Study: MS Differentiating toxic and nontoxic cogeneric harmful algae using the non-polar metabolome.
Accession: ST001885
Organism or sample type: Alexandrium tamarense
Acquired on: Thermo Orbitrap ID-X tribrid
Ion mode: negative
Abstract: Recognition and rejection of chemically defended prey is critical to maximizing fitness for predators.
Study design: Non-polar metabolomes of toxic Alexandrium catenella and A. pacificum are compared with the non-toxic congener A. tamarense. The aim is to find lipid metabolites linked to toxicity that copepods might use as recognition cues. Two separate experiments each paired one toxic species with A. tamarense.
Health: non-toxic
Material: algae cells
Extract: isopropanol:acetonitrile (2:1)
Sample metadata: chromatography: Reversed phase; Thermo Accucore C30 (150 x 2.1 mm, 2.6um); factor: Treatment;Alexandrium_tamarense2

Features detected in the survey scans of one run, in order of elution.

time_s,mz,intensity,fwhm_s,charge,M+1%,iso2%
141,873.491,2.6e5,3,-,-,-
141,174.829,1.8e5,3,-,-,-
141,172.832,1.8e5,3,-,-,-
141,795.457,1.4e5,6,-,-,-
141,174.827,1.2e5,3,-,-,-
141,172.830,4.6e5,4,-,-,-
141,515.324,2.6e5,4,-,-,-
141,847.485,2.4e5,8,-,-,-
141,373.194,2.1e5,3,-,-,-
141,415.307,1.6e5,3,-,-,-
141,411.359,1.5e5,3,-,-,-
141,667.421,1.5e5,3,-,-,-
141,954.632,1.3e5,2,-,-,-
141,831.491,1.2e5,4,-,-,-
142,440.383,3.6e5,7,-,-,-
142,743.438,2.6e5,8,1,64,-
142,1038.565,2.5e5,7,-,-,-
142,926.598,1.9e5,2,-,-,-
142,403.267,3.2e5,8,-,-,-
142,837.549,2.8e5,8,-,-,-
142,861.420,2.1e5,7,-,-,-
142,691.409,2.0e5,3,-,-,-
142,893.583,2.0e5,15,-,-,-
142,779.415,1.7e5,4,-,-,-
142,764.495,1.5e5,3,-,-,-
142,1061.570,1.5e5,2,-,-,-
142,707.545,1.5e5,3,-,-,-
142,940.579,1.3e5,4,-,-,-
143,757.435,5.5e5,13,-,-,-
143,890.564,4.8e5,6,1,60,-
143,349.241,3.6e5,2,-,-,-
143,700.446,3.6e5,4,-,-,-
143,793.412,3.2e5,9,1,48,-
143,793.442,3.1e5,4,1,44,-
143,657.404,2.9e5,5,-,-,-
143,911.549,2.9e5,7,-,-,-
143,607.385,2.6e5,3,-,-,-
143,625.362,2.3e5,2,-,-,-
143,741.425,1.6e5,6,-,-,-
143,917.515,1.6e5,3,-,-,-
143,765.446,6.0e5,3,-,-,-
143,908.574,5.0e5,7,-,-,-
143,497.349,5.0e5,4,1,41,-
143,687.393,4.9e5,5,1,44,-
143,905.494,4.6e5,3,1,35,-
143,553.449,3.9e5,6,1,30,-
143,779.462,3.5e5,4,-,-,-
143,437.364,3.2e5,4,-,-,-
143,719.396,3.0e5,5,-,-,-
143,156.981,2.9e5,6,-,-,-
143,465.336,2.8e5,4,-,-,-
143,669.377,2.8e5,6,-,-,-
143,615.393,2.7e5,3,-,-,-
143,497.386,2.7e5,4,-,-,-
143,826.532,2.7e5,7,-,-,-
143,427.201,2.4e5,4,-,-,-
143,495.334,1.9e5,4,-,-,-
143,856.579,1.9e5,3,-,-,-
143,881.538,1.9e5,7,-,-,-
143,463.380,1.8e5,3,-,-,-
143,547.306,1.7e5,3,-,-,-
143,513.417,1.7e5,5,-,-,-
143,851.462,1.6e5,2,-,-,-
143,753.403,1.6e5,9,-,-,-
143,695.510,1.6e5,9,-,-,-
143,569.442,1.6e5,15,-,-,-
143,651.411,1.4e5,10,-,-,-
143,645.376,1.3e5,3,-,-,-
143,933.546,1.2e5,5,-,-,-
144,643.338,6.1e5,3,-,-,-
144,787.477,5.2e5,4,1,32,-
144,853.544,4.1e5,4,1,54,-
144,443.302,3.9e5,3,-,-,-
144,675.425,3.7e5,3,2,92,-
144,173.435,3.4e5,7,-,-,-
144,325.184,3.2e5,3,-,-,-
144,553.389,3.1e5,4,-,-,-
144,537.417,2.9e5,4,-,-,-
144,401.291,2.8e5,3,-,-,-
144,769.455,2.7e5,6,-,-,-
144,702.462,2.7e5,3,-,-,-
144,757.420,2.5e5,3,-,-,-
144,758.424,2.4e5,4,-,-,-
144,927.493,2.4e5,4,-,-,-
144,881.449,2.3e5,3,-,-,-
144,255.233,2.2e5,5,-,-,-
144,523.402,2.1e5,5,-,-,-
144,641.440,2.1e5,2,-,-,-
144,555.353,2.0e5,4,-,-,-
144,479.375,2.0e5,6,-,-,-
144,483.370,2.0e5,6,-,-,-
144,714.443,1.9e5,3,-,-,-
144,527.433,1.9e5,7,-,-,-
144,777.459,1.8e5,8,-,-,-
144,623.452,1.8e5,6,-,-,-
144,607.458,1.6e5,9,-,-,-
144,933.480,1.6e5,5,-,-,-
144,897.503,1.5e5,6,-,-,-
144,355.285,1.5e5,4,-,-,-
144,555.426,1.5e5,18,-,-,-
144,717.380,1.4e5,6,-,-,-
144,653.463,1.4e5,10,-,-,-
144,655.443,1.3e5,15,-,-,-
144,681.531,1.3e5,17,-,-,-
144,1054.524,1.1e5,9,-,-,-
144,156.066,1.1e5,9,-,-,-
145,883.510,6.1e5,3,1,55,-
145,297.244,5.9e5,3,-,-,-
145,805.488,5.7e5,4,1,47,-
145,395.353,5.0e5,3,-,-,-
145,893.538,4.6e5,3,-,-,-
145,551.433,4.1e5,4,1,49,-
145,581.442,4.0e5,4,1,37,-
145,885.570,3.8e5,4,-,-,-
145,430.195,3.8e5,4,-,-,-
145,465.396,3.7e5,7,1,43,-
145,1012.929,3.5e5,7,-,-,-
145,618.377,3.4e5,3,1,33,-
145,659.419,3.3e5,3,-,-,-
145,493.391,3.1e5,6,-,-,-
145,353.306,3.0e5,2,-,-,-
145,784.427,2.9e5,3,-,-,-
145,787.427,2.8e5,4,-,-,-
145,781.477,2.6e5,4,-,-,-
145,539.360,2.5e5,4,-,-,-
145,507.406,2.5e5,8,1,49,-
145,469.318,2.5e5,3,-,-,-
145,951.493,2.5e5,4,1,69,-
145,817.414,2.3e5,13,-,-,-
145,699.414,2.2e5,5,-,-,-
145,398.328,2.1e5,6,-,-,-
145,742.429,1.9e5,5,-,-,-
145,625.468,1.9e5,5,1,57,-
145,733.435,1.8e5,7,-,-,-
145,507.334,1.3e5,3,-,-,-
145,789.433,1.2e5,4,-,-,-
145,767.441,6.5e5,6,1,50,-
145,481.333,6.4e5,3,1,38,43
145,721.412,5.4e5,4,1,40,-
145,535.438,5.4e5,5,-,-,-
145,523.438,5.1e5,4,1,45,-
145,669.354,5.1e5,3,-,-,-
145,812.516,5.0e5,2,1,48,-
145,567.463,4.8e5,5,1,34,-
145,749.461,4.0e5,3,1,37,-
145,821.485,3.9e5,6,-,-,-
145,698.467,3.9e5,3,-,-,-
145,753.459,3.8e5,8,1,63,-
145,745.412,3.7e5,4,-,-,-
145,561.319,3.5e5,4,-,-,-
145,530.353,3.5e5,2,-,-,-
145,609.400,3.5e5,3,-,-,-
145,567.426,3.3e5,4,-,-,-
145,524.360,3.3e5,5,-,-,-
145,623.489,3.1e5,4,-,-,-
145,441.359,3.0e5,6,-,-,-
145,455.411,3.0e5,4,-,-,-
145,539.433,3.0e5,6,-,-,-
145,579.463,2.9e5,5,-,-,-
145,607.361,2.9e5,3,-,-,-
145,883.554,2.7e5,4,-,-,-
145,714.462,2.6e5,3,1,62,-
145,863.436,2.6e5,6,1,51,-
145,397.296,2.5e5,3,-,-,-
145,467.411,2.4e5,11,-,-,-
145,399.312,2.4e5,3,-,-,-
145,593.478,2.4e5,4,-,-,-
145,785.426,2.3e5,3,-,-,-
145,639.484,2.3e5,7,-,-,-
145,777.446,2.3e5,8,-,-,-
145,926.479,2.3e5,5,-,-,-
145,625.504,2.3e5,4,-,-,-
145,527.339,2.1e5,2,-,-,-
145,397.369,2.1e5,4,-,-,-
145,833.506,2.0e5,5,1,76,-
145,637.468,2.0e5,7,-,-,-
145,681.494,1.9e5,3,-,-,-
145,473.293,1.9e5,4,-,-,-
145,665.500,1.9e5,7,-,-,-
145,775.478,1.9e5,7,-,-,-
145,795.428,1.8e5,6,-,-,-
145,1008.606,1.7e5,3,-,-,-
145,771.469,1.7e5,13,-,-,-
145,700.418,1.7e5,3,-,-,-
145,947.541,1.7e5,3,-,-,-
145,521.422,1.6e5,12,-,-,-
145,607.494,1.6e5,3,-,-,-
145,579.426,1.6e5,7,-,-,-
145,635.489,1.5e5,4,-,-,-
145,553.376,1.2e5,4,-,-,-
146,883.590,4.4e5,4,1,80,-
146,903.551,3.9e5,3,1,47,-
146,391.262,3.5e5,4,-,-,-
146,565.447,3.3e5,6,-,-,-
146,609.473,3.3e5,5,1,44,-
146,711.451,3.2e5,4,1,47,-
146,1053.520,3.0e5,7,-,-,-
146,645.437,2.9e5,4,-,-,-
146,701.429,2.6e5,6,-,-,-
146,635.506,2.4e5,3,-,-,-
